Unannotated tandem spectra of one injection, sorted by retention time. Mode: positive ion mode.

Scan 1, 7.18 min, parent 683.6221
minor, 0-5%: [311.2451]
intermediate, 5-25%: [135.0771, 180.9799, 232.9194, 243.9328, 336.2584, 355.3447, 356.0806, 356.2863, 367.2765, 391.2117, 393.3082, 395.3245, 419.0897, 457.2903, 629.0356, 680.3843]
dominant, 25-100%: [355.2809]

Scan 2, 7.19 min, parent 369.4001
intermediate, 5-25%: [107.0929, 111.0827, 165.0101, 171.0269, 171.0607, 217.1944, 240.8383, 257.1815, 275.2747, 293.2176, 299.2050, 309.2051, 311.2520, 323.6670, 350.1839, 350.3403, 354.3515]
dominant, 25-100%: [367.2809]

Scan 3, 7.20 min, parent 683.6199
intermediate, 5-25%: [125.1028, 212.1744, 218.0750, 311.1193, 311.2576, 319.0587, 334.2874, 343.0310, 356.2833, 368.2938, 405.1910, 473.9091, 551.1835, 570.4449, 612.3309, 613.3900, 661.9313]
dominant, 25-100%: [355.2822]

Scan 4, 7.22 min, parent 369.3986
intermediate, 5-25%: [127.0375, 174.1111, 192.9380, 193.2034, 257.1752, 275.1395, 283.0972, 285.8625, 293.1648, 294.2116, 302.2068, 309.1951, 309.8517, 311.1264, 357.7794, 367.6734]
dominant, 25-100%: [367.2802]

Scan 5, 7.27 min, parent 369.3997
intermediate, 5-25%: [311.2577]
dominant, 25-100%: [189.0881, 239.1060, 284.3035, 293.1782, 324.3288, 351.2718, 358.1368, 367.1679, 367.2217, 367.2818]

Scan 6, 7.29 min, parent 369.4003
dominant, 25-100%: [141.1279, 158.9655, 172.0612, 187.1150, 225.2267, 257.1398, 266.8721, 303.1168, 314.1374, 329.2424, 337.2329, 345.2231, 367.2817]

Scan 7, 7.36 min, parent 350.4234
minor, 0-5%: [97.0487, 113.1322, 127.1515, 152.1487, 222.0857, 271.3170, 289.0799, 309.1562, 318.1664, 318.6670, 336.2465]
intermediate, 5-25%: [133.0847, 133.1091, 152.1004, 309.2036, 334.3044]
dominant, 25-100%: [151.0950, 333.2991]

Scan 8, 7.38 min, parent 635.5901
dominant, 25-100%: [238.9485, 311.2571, 312.2571, 323.2044, 349.2117, 355.2819, 365.2285, 430.9040, 437.3228, 465.3190, 466.3115, 477.3163, 531.3633, 586.3823, 589.3704, 601.4076, 602.4056, 633.3948]

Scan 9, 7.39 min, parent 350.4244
minor, 0-5%: [134.0865, 165.0607, 183.2105, 184.2138, 197.1974, 207.2209, 234.8876, 241.1062, 253.1443, 288.6875, 289.2770]
intermediate, 5-25%: [58.9057, 133.0827, 152.0987, 284.1484, 333.2987, 334.3065]
dominant, 25-100%: [151.0965]

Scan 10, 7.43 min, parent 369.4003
dominant, 25-100%: [121.0653, 153.0952, 165.1625, 177.0821, 199.0431, 211.7770, 227.1072, 229.8953, 232.1210, 296.2929, 298.1590, 311.2520, 323.1296, 325.9541, 328.1923, 330.0801, 367.1728, 367.3864]

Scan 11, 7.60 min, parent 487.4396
dominant, 25-100%: [127.0393, 187.1636, 195.0963, 200.9518, 218.0832, 235.0945, 236.0983, 269.1875, 269.3051, 273.0600, 302.8045, 347.1994, 362.9300, 427.2375, 427.3568, 429.1932, 485.1310, 485.2831]

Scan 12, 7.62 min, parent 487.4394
intermediate, 5-25%: [101.0386, 173.0946, 191.0711, 196.1039, 241.0417, 265.9495, 337.2765, 442.3097, 484.3562]
dominant, 25-100%: [155.1032, 188.1069, 217.0797, 235.0938, 292.8746, 307.8704, 373.7945, 446.9794, 485.2990]

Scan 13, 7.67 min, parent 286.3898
dominant, 25-100%: [107.0680, 111.1161, 128.9641, 132.9853, 135.1138, 159.0606, 227.8725, 261.0081, 268.2968, 284.3012]

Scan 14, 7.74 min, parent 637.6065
dominant, 25-100%: [132.0876, 193.1583, 235.1303, 277.1826, 293.1509, 295.1678, 305.1920, 340.1039, 365.2299, 381.0970, 445.3284, 475.3393, 505.3544, 506.3410, 518.3533, 533.3800, 603.4095, 635.4201]

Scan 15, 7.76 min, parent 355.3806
dominant, 25-100%: [147.1209, 187.0554, 189.9894, 200.9796, 219.9271, 220.9315, 227.1257, 239.0231, 249.0340, 270.0804, 278.2410, 279.2504, 288.9279, 297.1848, 301.1010, 330.1966, 353.1870, 353.2726]

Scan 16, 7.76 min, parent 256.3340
dominant, 25-100%: [116.1062, 125.1340, 157.1147, 192.8910, 219.1871, 239.1461, 240.1657, 240.2705]

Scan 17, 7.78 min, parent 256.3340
dominant, 25-100%: [102.0914, 130.1213, 157.0471, 158.1511, 175.1440, 189.8656, 192.1839, 231.0553, 237.2194, 254.2475]

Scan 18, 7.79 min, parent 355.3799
dominant, 25-100%: [141.1656, 169.1220, 210.9035, 215.1784, 232.1787, 247.2407, 278.2554, 288.9178, 302.1646, 316.1611, 321.2868, 353.2708, 353.3557]

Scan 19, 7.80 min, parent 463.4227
dominant, 25-100%: [178.9830, 202.1317, 217.1970, 235.2021, 236.9844, 242.2851, 256.9641, 301.8327, 302.8429, 322.2576, 343.1594, 374.2562, 389.2223, 420.2425, 424.2042, 447.2781, 460.3282, 461.3619]

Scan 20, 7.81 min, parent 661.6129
dominant, 25-100%: [173.9976, 175.1280, 216.0194, 291.2556, 309.2015, 310.2029, 324.8912, 365.2236, 411.2437, 420.2807, 461.2798, 462.2883, 475.3105, 521.8365, 553.2528, 615.4000, 644.4368, 659.4109]

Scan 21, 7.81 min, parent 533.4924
intermediate, 5-25%: [265.1904, 272.0350, 327.9324, 328.1810, 373.8323, 377.2408, 378.8192, 517.2379, 531.3975]
dominant, 25-100%: [128.9582, 235.0909, 236.1008, 258.9001, 347.2215, 370.9028, 371.7924, 531.3469, 531.4709]

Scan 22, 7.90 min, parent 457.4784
dominant, 25-100%: [111.0466, 121.0628, 141.0542, 157.0815, 190.1613, 203.1366, 209.1383, 231.0305, 262.9204, 345.0851, 362.9332, 365.2643, 378.3271, 380.6721, 401.0704, 440.3189, 454.3077, 454.7687]

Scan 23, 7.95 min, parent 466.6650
dominant, 25-100%: [132.9828, 162.9940, 165.0121, 167.0811, 208.0265, 224.9502, 242.2878, 250.0293, 282.7782, 313.0409, 332.9598, 369.1002, 378.1882, 428.3237, 463.2970, 463.7832, 464.2375, 464.2825]

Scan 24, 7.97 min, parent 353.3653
dominant, 25-100%: [114.9469, 125.0848, 151.0954, 220.9341, 221.1205, 236.2072, 249.0713, 277.1957, 277.2255, 282.1301, 282.9629, 288.9227, 291.8848, 313.2986, 315.1644, 333.1130, 351.2209, 351.2848]

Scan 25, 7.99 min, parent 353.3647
dominant, 25-100%: [113.9593, 151.1200, 167.0405, 195.0690, 247.1096, 252.1329, 262.1380, 263.8385, 265.0356, 275.1095, 303.3074, 351.2089, 351.2453, 351.2943]

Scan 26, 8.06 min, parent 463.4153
dominant, 25-100%: [159.9705, 199.1809, 210.1098, 215.1288, 244.2869, 249.0524, 305.1674, 316.2318, 332.8153, 349.8893, 351.7825, 353.2619, 382.1382, 415.8004, 425.3320, 445.3699, 460.3242, 461.2609]

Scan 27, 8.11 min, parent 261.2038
intermediate, 5-25%: [204.9811, 219.0856, 220.1060]
dominant, 25-100%: [162.9761, 215.1485, 233.1158, 259.0724, 259.1143, 259.2829]

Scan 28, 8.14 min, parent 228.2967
intermediate, 5-25%: [127.8769, 186.1900, 186.9516]
dominant, 25-100%: [128.9456, 144.0687, 145.9281, 147.9515, 161.9717, 163.9498, 185.1110, 187.9643, 210.2198, 210.2445, 212.1326, 212.2283]

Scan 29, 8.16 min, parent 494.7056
dominant, 25-100%: [127.1062, 135.0070, 151.1119, 184.8971, 220.9272, 288.9281, 295.1969, 362.9252, 364.8951, 369.8222, 384.9070, 411.9855, 415.8027, 437.2509, 451.3337, 455.2987, 491.2839, 492.2860]

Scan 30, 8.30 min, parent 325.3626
dominant, 25-100%: [143.9972, 251.1125, 277.1285, 277.2129, 281.9187, 283.9334, 285.2727, 286.3057, 303.9268]

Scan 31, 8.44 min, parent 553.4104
dominant, 25-100%: [135.0953, 166.8782, 293.2014, 309.0234, 335.2513, 344.3064, 365.2157, 419.1930, 429.2429, 465.2202, 478.1448, 481.2650, 519.3719, 529.3681, 550.3229, 551.3546, 551.4764, 551.8269]

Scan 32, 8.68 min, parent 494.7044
dominant, 25-100%: [176.0242, 226.9472, 226.9681, 234.1834, 270.3113, 283.1863, 288.9214, 317.0772, 339.2957, 353.3020, 368.1754, 405.6540, 429.2050, 443.3302, 463.7828, 491.3733, 492.3022, 492.7945]

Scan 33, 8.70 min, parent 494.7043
dominant, 25-100%: [109.0678, 145.1000, 184.0623, 207.1340, 213.1890, 226.9537, 227.0558, 242.2783, 248.2328, 311.7043, 356.9052, 415.2841, 455.3503, 463.2731, 463.7743, 478.3528, 491.3469, 492.7460]

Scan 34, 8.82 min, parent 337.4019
intermediate, 5-25%: [83.9170, 97.1004, 127.1448, 137.1378, 141.1612, 144.1460, 167.1782, 171.1716, 182.1972, 185.1868, 253.2899, 307.7279]
dominant, 25-100%: [111.1167, 125.1339, 139.1480, 157.1562, 297.3156, 298.3227]

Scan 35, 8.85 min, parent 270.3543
dominant, 25-100%: [138.0954, 157.8888, 199.1306, 203.0610, 208.1248, 237.2024]

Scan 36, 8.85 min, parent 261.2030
dominant, 25-100%: [147.9813, 153.1288, 159.1238, 162.1347, 168.1327, 177.1461, 179.1351, 180.1405, 188.1400, 189.1457, 195.1414, 204.1553, 205.1474, 241.1410, 259.0836, 259.2833]

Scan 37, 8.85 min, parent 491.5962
dominant, 25-100%: [138.0416, 151.0786, 164.1805, 168.1302, 171.1388, 176.0250, 179.0845, 186.1422, 187.1316, 189.1539, 197.9783, 204.1569, 334.7957, 357.9111, 365.1520, 381.2059, 449.3138, 489.2991]

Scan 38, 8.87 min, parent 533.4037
intermediate, 5-25%: [220.9332, 447.2368, 459.2576, 471.1871, 471.2493, 486.2017, 489.2594, 490.2399, 501.2242, 505.2613, 507.2720, 517.2546, 518.2554, 519.2565, 531.3502]
dominant, 25-100%: [500.2175, 515.2445, 516.2463]

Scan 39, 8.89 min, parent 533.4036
intermediate, 5-25%: [456.2292, 459.2566, 460.2227, 461.2321, 471.2495, 475.2309, 485.1999, 487.2446, 499.2108, 501.2253, 505.2568, 506.2638, 517.2514, 518.2315, 518.2590]
dominant, 25-100%: [500.2178, 515.2439, 516.2477]

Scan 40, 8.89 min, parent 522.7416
dominant, 25-100%: [161.1355, 251.0603, 252.8763, 270.3160, 297.0820, 355.2924, 381.1828, 381.3033, 385.2375, 394.2363, 457.3120, 462.2182, 464.5225, 478.1985, 508.1487, 520.4069, 520.5033]

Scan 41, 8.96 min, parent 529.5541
intermediate, 5-25%: [133.0800, 209.1024, 251.1521, 331.1815, 385.1327, 407.1850, 442.2321, 446.4472, 458.2706, 471.1766, 476.2194, 486.2108, 516.2471, 518.2291]
dominant, 25-100%: [471.2543, 500.2177, 501.2280, 515.2432]

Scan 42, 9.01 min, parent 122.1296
intermediate, 5-25%: [120.0780]
dominant, 25-100%: [103.9553, 106.0646, 107.0713, 107.0909, 108.0727]

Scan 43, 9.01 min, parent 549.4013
intermediate, 5-25%: [448.2139, 449.2238]
dominant, 25-100%: [128.9576, 235.2056, 339.1470, 421.2678, 433.1968, 447.1749, 461.1969, 462.1967, 476.2170, 477.2208, 477.2541, 482.2839, 492.2166, 503.2397, 504.2448, 521.2539]

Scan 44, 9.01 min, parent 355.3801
intermediate, 5-25%: [145.8951, 220.9380, 227.1258, 270.3191, 295.3047, 313.2991, 331.3090, 353.1934, 353.2620]
dominant, 25-100%: [353.3018]

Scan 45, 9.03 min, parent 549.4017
dominant, 25-100%: [254.1435, 260.2155, 333.2154, 475.2464, 476.2205, 477.2214, 477.2658, 478.2772, 479.2769, 482.2623, 488.2153, 494.2735, 503.2437, 504.2486, 506.2764, 521.2532, 547.3677, 547.4579]

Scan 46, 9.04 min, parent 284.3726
dominant, 25-100%: [120.0367, 130.1171, 132.9972, 153.1449, 156.8929, 177.1144, 225.9041, 269.3061]

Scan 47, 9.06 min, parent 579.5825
dominant, 25-100%: [179.1062, 225.0710, 239.0482, 279.1946, 280.1969, 294.2146, 311.2622, 352.2226, 365.2309, 407.2790, 436.3074, 465.3226, 466.3089, 505.3503, 561.4045, 576.3828, 577.3481, 577.4086]

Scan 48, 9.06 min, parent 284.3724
dominant, 25-100%: [192.1102, 195.1724, 199.0890, 200.1966, 202.8687, 217.0982, 219.1051, 224.2865, 243.1376, 265.2438, 265.2664, 270.1725, 282.2013]

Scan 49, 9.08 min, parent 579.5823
intermediate, 5-25%: [141.0932, 309.2099, 332.9043, 379.9228, 435.3062, 451.2959]
dominant, 25-100%: [139.0387, 166.0604, 177.8068, 192.1492, 225.0728, 251.1654, 279.1931, 365.2296, 393.2648, 465.3200, 491.3260, 509.3308]

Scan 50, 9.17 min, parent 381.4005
intermediate, 5-25%: [158.9515, 239.2367, 257.2404, 324.9516]
dominant, 25-100%: [107.9683, 109.1009, 123.1130, 127.1080, 155.0648, 254.8939, 289.1500, 312.2487, 313.1775, 315.1065, 337.8567, 351.6582, 379.1946]

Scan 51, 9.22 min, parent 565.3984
dominant, 25-100%: [158.9706, 226.9524, 342.2265, 362.9172, 421.2360, 430.9191, 448.2262, 464.2218, 476.2640, 477.2703, 479.2376, 491.2416, 493.2724, 503.2418, 503.3010, 521.2545, 537.2503, 563.4102]

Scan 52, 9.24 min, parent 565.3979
dominant, 25-100%: [353.1561, 362.9252, 420.2247, 430.9124, 452.2259, 460.2210, 461.2545, 474.1936, 476.2495, 492.2179, 493.2487, 494.2537, 503.2397, 504.2500, 521.2545, 537.2434, 562.4081, 563.4302]

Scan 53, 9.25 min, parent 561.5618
dominant, 25-100%: [347.2545, 370.1596, 372.1874, 373.2322, 394.3294, 422.9013, 452.2202, 477.2033, 477.2675, 478.2490, 492.2128, 493.2611, 494.2761, 503.2447, 521.2535, 526.3465, 537.2433, 538.6790]

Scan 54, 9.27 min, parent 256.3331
dominant, 25-100%: [102.9666, 137.9631, 149.9445, 157.9698, 166.9826, 169.0070, 171.9713, 176.9963, 179.1469, 182.1125, 192.1055, 194.1434, 203.1588, 219.0560, 219.2151, 225.1644, 238.2532, 254.1228]

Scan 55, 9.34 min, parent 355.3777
dominant, 25-100%: [99.0593, 150.0907, 152.9021, 209.1551, 229.0746, 249.2555, 253.2197, 259.9348, 267.2579, 278.0865, 288.9236, 289.1741, 314.2528, 319.2778, 331.3037, 334.2534, 341.2228, 353.1565]

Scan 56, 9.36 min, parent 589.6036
dominant, 25-100%: [127.0764, 149.0978, 173.0846, 213.1623, 266.9684, 270.9821, 279.2023, 388.8449, 419.1211, 472.8992, 479.3594, 485.2891, 518.8236, 525.2756, 529.3638, 551.8320, 586.8555, 587.4429]

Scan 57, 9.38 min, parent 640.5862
dominant, 25-100%: [154.1570, 193.0913, 232.1685, 232.9818, 313.3011, 385.2292, 436.8737, 439.8731, 459.2784, 466.2379, 493.0385, 523.2291, 535.2949, 552.2714, 562.2675, 593.2788, 616.6902, 632.8882]

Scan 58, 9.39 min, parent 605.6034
dominant, 25-100%: [158.9540, 279.1921, 291.1954, 336.2165, 336.9196, 362.9293, 363.2099, 365.2305, 508.3664, 517.3546, 518.3590, 526.9168, 559.3967, 561.4272, 587.4265, 588.4421, 590.4530, 603.3963]

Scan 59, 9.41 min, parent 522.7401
dominant, 25-100%: [177.1601, 200.9523, 228.9597, 237.1863, 243.9434, 270.3161, 277.1311, 337.1432, 343.8661, 377.1744, 385.8955, 388.0599, 388.8512, 389.0640, 471.4327, 485.2751, 520.3330, 520.5757]

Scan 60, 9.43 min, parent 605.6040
intermediate, 5-25%: [225.0742, 279.1966, 289.1796, 309.1660, 363.2064, 485.3547, 503.3737, 517.3776, 518.3905, 519.3922, 550.3724, 561.4060, 603.4019]
dominant, 25-100%: [365.2268, 559.3945, 560.4030, 587.4239, 588.4349]

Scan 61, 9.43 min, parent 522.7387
dominant, 25-100%: [135.1190, 137.0997, 166.0890, 177.1313, 179.1762, 205.1572, 217.1899, 225.2211, 251.1594, 253.2152, 267.2285, 270.3097, 271.3293, 480.2876, 485.7888, 503.3816, 507.4220, 520.5778]

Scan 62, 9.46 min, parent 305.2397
dominant, 25-100%: [149.0272, 167.0364, 174.9348, 199.8934, 212.2307, 237.9183, 242.0950, 245.8804, 249.1264, 294.2064, 301.1187, 303.1144]

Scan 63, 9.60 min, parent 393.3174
dominant, 25-100%: [107.9683, 120.9918, 129.9861, 149.0235, 199.1738, 226.9561, 233.1243, 292.8938, 309.9429, 311.2404, 313.1282, 324.2203, 325.0567, 353.2756, 354.2074, 390.1835, 391.1510, 391.2679]

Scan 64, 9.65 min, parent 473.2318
intermediate, 5-25%: [128.1413, 173.1205, 187.1375, 200.9518, 211.0923, 247.1041, 287.0390, 326.1640, 353.2109, 395.1564, 441.3915, 441.7595, 470.2842, 471.2352, 471.2531, 471.2863]
dominant, 25-100%: [172.1154, 471.1033]

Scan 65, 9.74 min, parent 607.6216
intermediate, 5-25%: [239.0912, 275.1928, 347.2124, 380.2478, 407.2740, 443.7061, 551.3718, 576.3684]
dominant, 25-100%: [158.9626, 200.9603, 201.1098, 293.2181, 294.2053, 337.1938, 365.2257, 505.3572, 576.8959, 605.4141]

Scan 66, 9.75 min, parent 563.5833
dominant, 25-100%: [219.0580, 226.9503, 247.8709, 275.1895, 288.9204, 291.8994, 294.2057, 294.9443, 295.9518, 311.2292, 325.7724, 356.9037, 362.9321, 425.9165, 467.3750, 477.9295, 561.3538, 561.3972]

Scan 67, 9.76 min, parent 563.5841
intermediate, 5-25%: [144.0770, 204.9683, 253.2343, 358.2281]
dominant, 25-100%: [158.9629, 226.9492, 275.1966, 293.2074, 294.9422, 311.2162, 312.2279, 362.9265, 363.9242, 430.9137, 512.3562, 561.3255, 561.3763, 561.4042]

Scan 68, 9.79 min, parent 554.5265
dominant, 25-100%: [121.1031, 155.1090, 235.2194, 265.9638, 273.2162, 340.3540, 352.8896, 417.2398, 484.4024, 494.4515, 501.6761, 523.4479, 529.0003, 536.3799, 551.3552, 551.8300, 552.3625, 552.6436]

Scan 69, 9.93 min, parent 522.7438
dominant, 25-100%: [173.8638, 184.8866, 200.0998, 253.0667, 253.8730, 270.3110, 301.2242, 311.2166, 319.0968, 320.8708, 388.8542, 405.3019, 465.5270, 485.7842, 486.2755, 497.3773, 519.8275, 520.5792]

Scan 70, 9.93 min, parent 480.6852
dominant, 25-100%: [165.0889, 184.0923, 227.9564, 248.2049, 254.2916, 256.3008, 278.2794, 286.3091, 330.1232, 411.2237, 416.0148, 441.3055, 461.2289, 472.3366, 477.2747, 478.5092, 478.5384, 478.7625]

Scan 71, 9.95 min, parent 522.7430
dominant, 25-100%: [111.1202, 184.8870, 185.8920, 270.3159, 320.8624, 327.9904, 343.3399, 366.8183, 431.2322, 464.5189, 478.3015, 488.3363, 488.8228, 489.2948, 508.5016, 519.3154, 520.3304, 520.5833]

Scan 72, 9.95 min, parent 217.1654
dominant, 25-100%: [133.0977, 134.0935, 195.0631, 205.2068, 215.1199]

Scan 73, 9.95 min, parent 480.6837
dominant, 25-100%: [123.0083, 129.9849, 230.2756, 242.2924, 258.9005, 265.1518, 283.3275, 289.1917, 441.3042, 456.3453, 467.6783, 477.5229, 478.5017, 478.5539]

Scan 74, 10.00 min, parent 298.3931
dominant, 25-100%: [109.1057, 129.9899, 157.9962, 158.1538, 162.0510, 162.9082, 184.8878, 195.1217, 208.2165, 212.2525, 228.0591, 258.2738, 283.1803, 296.1496]

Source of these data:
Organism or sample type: Cyanobacteria
MS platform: maXis
Preparation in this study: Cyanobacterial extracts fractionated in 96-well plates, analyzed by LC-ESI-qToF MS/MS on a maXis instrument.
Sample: method: LC-ESI-qToF MS/MS, maXis
Data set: Cyanobacteria
Repository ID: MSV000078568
